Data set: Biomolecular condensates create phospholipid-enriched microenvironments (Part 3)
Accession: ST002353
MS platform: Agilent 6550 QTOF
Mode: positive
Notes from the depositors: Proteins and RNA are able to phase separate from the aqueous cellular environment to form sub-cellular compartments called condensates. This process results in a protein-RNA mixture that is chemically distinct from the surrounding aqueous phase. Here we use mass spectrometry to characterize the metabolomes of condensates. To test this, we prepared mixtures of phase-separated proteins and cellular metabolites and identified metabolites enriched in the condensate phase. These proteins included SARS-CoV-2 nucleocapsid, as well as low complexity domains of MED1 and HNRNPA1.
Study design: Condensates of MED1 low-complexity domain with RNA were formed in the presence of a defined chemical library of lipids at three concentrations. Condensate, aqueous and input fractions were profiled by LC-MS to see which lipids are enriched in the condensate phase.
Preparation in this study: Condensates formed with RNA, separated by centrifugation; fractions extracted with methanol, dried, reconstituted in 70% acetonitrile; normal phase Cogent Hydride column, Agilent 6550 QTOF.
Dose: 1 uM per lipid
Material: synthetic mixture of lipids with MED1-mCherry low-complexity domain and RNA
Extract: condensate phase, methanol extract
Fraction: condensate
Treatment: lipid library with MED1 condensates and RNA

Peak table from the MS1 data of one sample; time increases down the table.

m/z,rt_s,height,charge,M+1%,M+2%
584.472,102,4.4e4,-,-,-
764.546,102,3.6e4,-,-,-
172.097,102,2.8e4,-,-,-
792.576,103,4.1e4,-,-,-
224.164,103,2.2e4,-,-,-
766.557,103,2.2e4,-,-,-
775.553,103,2.2e4,-,-,-
563.503,103,1.9e4,-,-,-
721.506,103,1.8e4,-,-,-
678.479,104,4.3e4,-,-,-
281.248,104,3.7e4,-,-,-
177.088,104,2.2e4,-,-,-
359.315,104,1.7e4,-,-,-
325.248,105,4.1e4,-,-,-
410.267,105,2.8e4,-,-,-
903.398,105,1.3e4,-,-,-
236.041,106,2.0e4,-,-,-
251.187,107,1.6e4,-,-,-
309.223,108,2.8e4,-,-,-
150.988,109,4.3e4,-,-,-
573.180,110,2.0e4,-,-,-
590.207,110,2.0e4,-,-,-
301.210,110,1.7e4,-,-,-
187.071,112,3.6e4,-,-,-
292.115,112,3.0e4,-,-,-
471.373,112,1.4e4,-,-,-
189.087,113,3.6e4,-,-,-
329.095,113,2.9e4,-,-,-
89.034,113,2.7e4,-,-,-
272.187,113,1.8e4,-,-,-
556.442,113,1.4e4,-,-,-
571.094,113,1.3e4,-,-,-
570.099,113,1.2e4,-,-,-
249.110,113,1.1e4,-,-,-
688.521,114,2.2e4,-,-,-
352.232,114,1.8e4,-,-,-
199.096,114,1.4e4,-,-,-
131.081,115,3.3e4,-,-,-
371.075,115,2.3e4,-,-,-
265.182,115,1.5e4,-,-,-
